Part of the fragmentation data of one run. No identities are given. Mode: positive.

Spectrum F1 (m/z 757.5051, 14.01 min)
> 50 %	115.0776, 131.0855, 186.1173, 193.1147, 197.1321, 206.1411, 246.1394, 291.2170, 350.2576, 444.0886, 492.9950, 712.0950, 719.3071, 740.4863, 743.4880, 754.2725, 754.4738, 755.5190

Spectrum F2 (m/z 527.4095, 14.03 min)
> 50 %	353.2573, 491.3958
15–50 %	97.0860, 136.1103, 146.0592, 221.2102, 272.1951, 354.2550, 371.2647, 492.4008
4–15 %	98.0891, 151.1365, 194.1932, 238.2188, 248.1982, 339.2406, 343.2294, 465.2938

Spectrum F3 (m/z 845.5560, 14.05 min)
> 50 %	117.0851, 126.0848, 158.0862, 177.1110, 356.1348, 418.7896, 431.2750, 454.2981, 625.4430, 751.2645, 814.5618, 842.0469, 842.2518, 843.3535, 843.4608, 843.5938, 843.8953
15–50 %	747.2471

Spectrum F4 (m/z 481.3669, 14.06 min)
> 50 %	339.2411, 463.3659
15–50 %	136.1098, 207.1951, 325.2242, 340.2454, 353.2623, 464.3695
4–15 %	97.0856, 110.0940, 150.1271, 206.1870, 246.1831, 311.2475, 326.2259, 351.2445, 354.2616, 465.3671

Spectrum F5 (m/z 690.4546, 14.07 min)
> 50 %	688.7779
15–50 %	615.4656, 645.1068, 687.4557, 688.4548
4–15 %	216.9225, 226.9454, 361.0160, 371.2421, 375.2355, 382.9106, 435.3310, 615.7664, 630.9343, 664.4515, 683.0713, 688.4027, 688.5092

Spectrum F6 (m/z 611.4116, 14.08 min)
> 50 %	245.2220, 325.2290, 333.2049, 337.2307, 339.2424, 353.2538, 354.2534, 421.2788, 443.2924, 532.2655, 586.3887, 608.6903, 608.7254, 609.1715
15–50 %	120.0403, 326.2338, 414.3062, 463.3563

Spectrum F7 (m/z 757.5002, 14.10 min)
> 50 %	157.0988, 175.1288, 226.9496, 233.1727, 303.2295, 350.2232, 351.2198, 377.2511, 379.2368, 503.3613, 586.7332, 691.5021, 753.4423, 754.2655, 754.4948, 754.7607, 755.3993, 755.4484

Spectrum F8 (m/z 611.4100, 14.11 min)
> 50 %	216.9206, 226.9518, 339.2368, 354.2595, 367.2329, 476.2807, 565.5569, 586.0516, 609.4737, 609.6589
15–50 %	199.1473, 240.1239, 437.7637, 477.3268, 503.3631, 588.3654, 590.7144, 609.2948

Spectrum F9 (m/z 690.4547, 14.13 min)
> 50 %	216.9221, 226.9485, 688.7852
15–50 %	420.8877, 664.1052, 664.4217, 664.4545, 687.4378, 688.4434, 688.4917, 688.7122
4–15 %	206.1411, 218.9164, 267.8484, 352.9191, 422.3438, 664.7759, 688.5634

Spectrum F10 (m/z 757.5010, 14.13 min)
> 50 %	226.9532, 352.9005, 556.8719, 691.5030, 737.8201, 755.8666
15–50 %	175.1318, 216.9224, 218.9155, 299.0655, 389.2344, 420.8879, 421.9010, 560.3884, 673.4982, 689.5289, 690.4223, 755.2740

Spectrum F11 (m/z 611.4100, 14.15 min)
> 50 %	200.9517, 216.9261, 226.9539, 476.2771, 586.0552, 586.3757, 609.1506, 609.7469
15–50 %	115.1155, 206.8855, 238.1160, 328.2055, 339.2484, 369.9494, 598.6551, 609.0537, 609.3947, 609.5151

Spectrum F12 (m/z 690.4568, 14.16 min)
> 50 %	216.9184, 226.9501
15–50 %	352.8949, 420.8822, 687.4479, 687.4904, 688.7846
4–15 %	218.9157, 294.9370, 353.2587, 362.9205, 488.8940, 621.4186, 674.4443, 686.8006, 688.1150, 688.4457, 688.4847

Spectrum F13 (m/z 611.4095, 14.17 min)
> 50 %	134.9987, 200.9531, 216.9205, 339.2418, 609.3936, 609.4843
15–50 %	115.1212, 226.9521, 310.3058, 353.2564, 476.2671, 505.8322, 565.5587, 586.0561, 586.3797, 594.3996, 607.9133, 609.1545

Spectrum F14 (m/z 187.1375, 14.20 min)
> 50 %	142.0840
15–50 %	98.0590, 126.0881
4–15 %	114.0517, 124.0704, 144.0793, 161.0865, 168.0752
≤ 4 %	96.0444, 96.0747, 101.0796, 102.1257, 127.0886, 134.0939, 147.1075, 148.0835, 170.0904

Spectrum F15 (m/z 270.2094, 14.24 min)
> 50 %	225.1570
15–50 %	140.1052, 167.1175, 168.1006, 207.1458, 226.1597, 270.2131
4–15 %	98.0583, 124.0713, 126.0887, 148.0828, 179.1172, 208.1466
≤ 4 %	100.0711, 136.0621, 141.1064, 150.0889, 189.1122

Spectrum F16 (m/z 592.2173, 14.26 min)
> 50 %	551.2050
15–50 %	505.1979, 523.2072, 524.2157, 525.2065, 533.1927, 535.1891, 552.2057, 553.2008, 569.2139, 570.2173, 571.2161
4–15 %	321.0365, 441.1706, 459.1786, 506.1971, 507.1981, 534.1974

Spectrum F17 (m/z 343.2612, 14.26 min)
> 50 %	136.0742, 168.1001, 280.2013, 325.2602
15–50 %	137.0787, 140.0661, 178.0832, 181.1313, 196.0948, 209.1250, 223.1445, 235.1452, 237.1600, 241.1504, 253.1560, 281.2013, 282.2192
4–15 %	254.1525

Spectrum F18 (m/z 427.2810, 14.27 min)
> 50 %	336.2294, 381.2880, 382.2339
15–50 %	279.1656, 280.1491, 298.1616, 324.3290, 382.2695
4–15 %	166.0812, 167.1126, 299.1651, 309.3224, 319.2115, 324.2230, 325.2004, 337.2165, 383.2858, 409.2790

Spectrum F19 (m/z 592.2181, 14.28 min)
> 50 %	533.1912, 551.2015, 553.2015
15–50 %	441.1671, 505.1971, 523.2121, 525.2061, 534.1953, 535.1932, 552.2082, 569.2151, 570.2167, 571.2067
4–15 %	442.1711, 477.2049, 495.2049, 524.2120, 554.2028

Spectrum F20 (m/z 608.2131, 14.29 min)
> 50 %	551.1987, 567.1983, 568.2063, 569.1989, 585.2065
15–50 %	212.0211, 353.2544, 521.1997, 549.1873, 570.2090, 586.2028, 587.2119, 603.2312, 604.2242, 606.4885
4–15 %	384.1107, 523.1925, 539.2380

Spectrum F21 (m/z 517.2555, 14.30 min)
> 50 %	499.2585
15–50 %	473.2838, 474.2757, 500.2582
4–15 %	140.0647, 205.0512, 206.0422, 276.0254, 285.0743, 286.7121, 361.8519, 374.1591, 417.2640, 455.2662, 458.2452, 471.2677, 481.2511, 497.3517

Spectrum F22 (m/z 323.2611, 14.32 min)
> 50 %	300.7416
15–50 %	263.2093, 269.2041, 278.2116, 278.7098, 291.7273, 301.2372, 301.7422
4–15 %	112.0742, 152.0872, 166.1152, 177.0658, 180.0614, 218.8417, 239.1194, 279.2083, 292.2358, 307.1316

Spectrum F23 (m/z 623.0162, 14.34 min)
> 50 %	540.0029
15–50 %	351.9567, 393.9688, 455.9863, 475.9946, 477.9864, 541.0051, 558.0214
4–15 %	125.9912, 274.9350, 329.9546, 331.9495, 373.9636, 413.9735, 415.9693, 457.9847, 478.9865, 559.0074

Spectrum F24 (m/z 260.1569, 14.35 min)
> 50 %	252.1216
15–50 %	110.9718, 112.0922, 115.9620, 142.9857, 155.0924, 157.1307, 178.1168, 191.0890, 195.0593, 200.1329, 215.1072, 216.1460, 219.9944, 232.9535, 233.1240, 238.0025, 258.1474

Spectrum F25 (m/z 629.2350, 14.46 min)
> 50 %	627.2505
15–50 %	499.1045, 501.1153, 516.1102, 517.1227, 518.1218
4–15 %	233.9200, 317.0034, 397.8483, 415.0080, 498.1051, 514.2285, 515.1308, 519.1227, 544.2616, 549.2078, 551.2147, 624.4492

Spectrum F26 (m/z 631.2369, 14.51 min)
> 50 %	629.2552
15–50 %	501.1185, 516.1158, 628.2548
4–15 %	215.8107, 300.9988, 319.0109, 371.0551, 402.9429, 408.4180, 453.8105, 499.1210, 517.1194, 518.1161, 519.1286, 520.1387, 627.8201, 629.3549

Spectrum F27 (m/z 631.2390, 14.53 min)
> 50 %	629.2463, 631.2482
15–50 %	516.1147
4–15 %	285.0614, 302.9889, 305.0024, 499.1188, 500.1178, 501.1348, 511.7823, 517.1218, 518.1014, 519.1159, 534.2242, 551.2092, 569.2302, 616.4247, 628.2662

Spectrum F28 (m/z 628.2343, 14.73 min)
> 50 %	101.0165, 229.9201, 321.0570, 326.8725, 360.9420, 416.7971, 447.3443, 458.2533, 495.3039, 499.1053, 501.1341, 514.1242, 515.7205, 518.0892, 518.8194, 622.0207, 625.0340, 625.2698

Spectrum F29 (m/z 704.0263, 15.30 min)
> 50 %	644.0082
15–50 %	645.0197
4–15 %	232.9269, 263.9298, 351.9370, 380.7878, 402.7873, 432.0187, 447.8632, 481.8681, 492.7757, 501.6724, 517.8091, 519.2660, 535.7355, 560.8250, 622.0176, 645.0616

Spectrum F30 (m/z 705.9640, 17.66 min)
> 50 %	644.0090
15–50 %	622.0363, 645.0181
4–15 %	204.9604, 207.1301, 361.0023, 388.7807, 412.9179, 432.4009, 447.3959, 464.7527, 482.0104, 552.7054, 602.0250, 637.9233, 646.0096, 685.9720

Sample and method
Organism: Pseudoalteromonas sp. with Aspergillus fumigatus
MS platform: maXis
Study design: Six Pseudoalteromonas strains from octocorals were genome-sequenced and mined for biosynthetic gene clusters. Crude extracts from monocultures and from antimicrobial interactions with pathogens (S. aureus, E. coli, C. albicans, A. fumigatus) were analysed by LC-MS/MS molecular networking.
Strain: CO133X
Treatment: co-culture with Aspergillus fumigatus
Extract: ethyl acetate
Medium: M1 agar
Data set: Pseudoalteromonas sp. genome mining.
